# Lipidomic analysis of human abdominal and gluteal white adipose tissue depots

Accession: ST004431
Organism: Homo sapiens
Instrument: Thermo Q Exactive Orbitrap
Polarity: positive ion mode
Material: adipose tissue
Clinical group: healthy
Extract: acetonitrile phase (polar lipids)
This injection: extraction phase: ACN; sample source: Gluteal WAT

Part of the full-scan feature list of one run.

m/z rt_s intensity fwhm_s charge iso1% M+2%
333.3352 16 2.2e4 32 - - -
634.8184 16 2.2e4 27 - - -
703.5413 22 2.3e4 29 - - -
509.8163 22 1.8e4 27 - - -
680.4823 24 2.1e4 34 - - -
628.8012 24 1.9e4 24 - - -
308.2074 24 1.7e4 19 - - -
313.2014 27 2.0e4 27 - - -
252.1235 27 1.9e4 19 - - -
452.2349 27 1.8e4 21 - - -
259.9163 27 1.8e4 24 - - -
318.1917 27 1.7e4 24 - - -
298.9009 27 1.6e4 16 - - -
504.8004 30 2.4e4 16 - - -
280.2125 30 2.4e4 16 - - -
252.2040 30 1.7e4 21 - - -
419.3169 30 1.7e4 27 - - -
450.3223 32 1.8e4 21 - - -
318.2282 35 2.0e4 19 - - -
834.6166 35 2.0e4 16 - - -
368.2649 35 1.9e4 27 - - -
672.5270 35 1.9e4 27 - - -
689.4941 35 1.6e4 13 - - -
682.6001 38 2.0e4 13 - - -
299.3509 38 1.8e4 13 - - -
329.2805 38 1.7e4 13 - - -
602.9324 40 2.0e4 11 - - -
258.2066 45 3.9e5 13 - - -
404.2649 45 3.7e5 13 - - -
488.8734 48 5.9e5 10 - - -
352.8978 48 5.6e5 10 - - -
286.2018 48 3.8e5 13 - - -
294.9395 48 3.7e5 10 - - -
328.2120 48 3.3e5 10 - - -
429.2367 48 2.3e5 10 - - -
447.9052 48 2.1e5 10 - - -
469.3144 48 1.9e5 10 - - -
296.1862 51 4.9e5 10 - - -
260.1859 51 4.2e5 13 - - -
611.3913 51 4.0e5 16 - - -
857.4651 51 3.4e5 10 - - -
411.2629 51 3.0e5 10 - - -
309.2276 53 4.7e5 16 - - -
314.2330 53 4.6e5 13 - - -
358.2594 53 4.3e5 16 - - -
711.4071 53 3.5e5 8 - - -
271.1524 53 3.2e5 13 - - -
255.1588 53 2.3e5 34 - - -
315.1786 53 1.9e5 16 - - -
310.2230 53 1.9e5 16 - - -
306.2431 53 1.0e5 21 - - -
838.5434 56 5.6e5 16 1 56 -
344.2216 56 4.1e5 13 - - -
267.1574 56 3.3e5 18 - - -
285.1678 56 2.5e5 11 - - -
868.5534 56 1.9e5 19 1 58 -
297.1687 56 1.4e5 18 - - -
338.2695 58 4.6e5 13 - - -
332.8720 58 2.6e5 21 3 76 -
478.3538 58 2.6e5 11 - - -
283.1909 58 2.3e5 32 - - -
280.1857 58 2.0e5 27 - - -
281.1742 58 2.0e5 16 - - -
263.1633 58 1.8e5 19 - - -
299.2222 58 1.4e5 29 - - -
344.2435 58 1.2e5 21 - - -
304.8960 58 1.1e5 147 - - -
307.1892 58 9.8e4 32 - - -
337.1996 58 9.2e4 11 - - -
353.1945 58 9.2e4 11 - - -
253.1808 61 5.4e5 16 - - -
513.8100 61 4.1e5 32 1 32 -
491.7969 61 3.9e5 26 - - -
286.2381 61 3.6e5 45 - - -
520.8178 61 3.6e5 32 2 58 -
456.7942 61 2.5e5 26 - - -
298.2382 61 2.3e5 13 - - -
424.3064 61 2.3e5 18 - - -
299.1840 61 2.1e5 19 - - -
328.2485 61 1.8e5 21 - - -
273.1837 61 1.8e5 13 - - -
294.8789 61 1.7e5 147 - - -
297.2064 61 1.7e5 19 - - -
362.8663 61 1.7e5 150 - - -
451.2313 61 1.4e5 147 - - -
300.2538 64 5.5e5 19 - - -
277.1436 64 4.5e5 19 - - -
505.3541 64 4.3e5 13 - - -
452.3377 64 3.8e5 11 1 43 -
311.2219 64 2.3e5 19 - - -
313.2378 64 2.3e5 40 - - -
570.8259 64 2.2e5 21 2 79 -
768.5385 64 2.2e5 19 1 61 -
316.2485 64 2.1e5 19 - - -
354.2856 64 1.9e5 150 - - -
265.1801 64 1.8e5 24 - - -
342.2642 64 1.7e5 21 - - -
253.2167 64 1.6e5 70 - - -
412.7677 64 1.5e5 29 - - -
375.7674 64 1.5e5 48 - - -
271.1903 64 1.4e5 21 - - -
279.1958 64 1.4e5 24 - - -
400.3068 64 1.4e5 24 - - -
321.2049 64 1.3e5 27 - - -
386.2541 64 1.2e5 29 - - -
346.2594 64 1.0e5 27 - - -
353.7543 64 9.4e4 21 - - -
374.2543 64 9.0e4 19 - - -
281.2114 67 4.3e5 19 - - -
256.8511 67 4.2e5 29 - - -
266.1752 67 3.7e5 13 - - -
330.2644 67 3.3e5 16 - - -
400.2489 67 2.9e5 8 - - -
311.1849 67 2.7e5 19 - - -
414.2853 67 2.7e5 8 - - -
256.2637 67 2.7e5 11 - - -
293.2112 67 2.5e5 32 - - -
356.2799 67 2.3e5 21 - - -
448.2909 67 2.3e5 13 - - -
374.2904 67 2.1e5 13 - - -
285.2062 67 2.1e5 24 - - -
302.2332 67 1.9e5 19 - - -
323.2219 67 1.8e5 19 - - -
341.1961 67 1.8e5 11 - - -
341.2329 67 1.7e5 21 - - -
395.3641 67 1.7e5 16 - - -
926.5944 67 1.6e5 13 - - -
372.2748 67 1.5e5 19 - - -
335.2210 67 1.4e5 24 - - -
288.2174 67 9.9e4 24 - - -
392.2654 69 2.5e5 19 - - -
316.2850 69 2.4e5 21 - - -
269.1752 69 2.0e5 21 - - -
326.2328 69 1.6e5 21 - - -
520.3320 69 1.2e5 24 - - -
386.3276 69 1.0e5 35 - - -
251.2009 72 3.8e5 27 - - -
361.2351 72 2.3e5 11 - - -
291.1946 72 2.2e5 27 - - -
370.2960 72 2.0e5 24 - - -
406.7868 72 1.7e5 30 - - -
376.2698 72 1.2e5 59 - - -
342.2278 72 8.4e4 16 - - -
387.1938 75 5.8e5 11 - - -
384.3116 75 2.7e5 13 - - -
303.2326 75 2.1e5 8 - - -
339.1937 75 1.9e5 8 - - -
316.2657 75 1.9e5 13 - - -
263.2013 75 1.8e5 19 - - -
258.2796 75 1.7e5 19 - - -
262.8884 75 1.2e5 147 - - -
346.8806 75 9.7e4 131 - - -
288.2538 77 5.0e5 21 - - -
254.2484 77 5.0e5 13 - - -
286.3110 77 4.6e5 11 - - -
344.2799 77 1.9e5 24 - - -
270.3162 77 1.5e5 16 - - -
325.2375 77 1.2e5 29 - - -
267.2324 77 9.3e4 46 - - -
284.8502 77 7.8e4 56 - - -
270.2434 77 6.6e4 32 - - -
288.2903 80 4.9e5 24 - - -
392.3531 80 3.6e5 11 - - -
341.2693 80 1.7e5 16 - - -
358.2958 80 1.5e5 40 - - -
350.8931 80 1.1e5 142 - - -
329.2886 80 6.9e4 16 - - -
368.8228 80 6.9e4 128 - - -
253.1803 83 4.4e5 11 - - -
283.2274 83 3.9e5 27 1 17 -
325.2012 83 3.6e5 11 - - -
305.2101 83 1.8e5 32 - - -
343.1320 83 1.8e5 16 - - -
385.3169 83 1.0e5 13 - - -
790.5901 83 7.5e4 19 - - -
339.2534 83 6.9e4 32 - - -
251.1648 83 5.6e4 19 - - -
388.3063 83 5.1e4 27 - - -
376.3066 85 3.6e5 16 - - -
360.3115 85 2.6e5 11 - - -
332.2801 85 2.2e5 13 - - -
382.3171 85 2.0e5 8 - - -
366.3012 85 1.9e5 8 - - -
404.3380 85 1.0e5 14 - - -
352.2852 85 9.3e4 13 - - -
306.2431 85 6.1e4 121 - - -
352.3218 85 5.9e4 43 - - -
368.2802 85 4.5e4 24 - - -
309.2060 88 2.2e5 37 - - -
337.2367 88 1.7e5 38 - - -
453.3261 88 1.2e5 11 - - -
278.2483 88 8.4e4 13 - - -
349.2955 88 4.1e4 13 - - -
309.2426 91 9.2e4 45 - - -
418.8809 91 9.0e4 129 - - -
343.1547 93 5.5e5 11 - - -
339.2171 93 1.4e5 11 - - -
412.3428 93 4.3e4 32 - - -
351.2532 96 1.2e5 13 - - -
286.2746 96 7.0e4 19 - - -
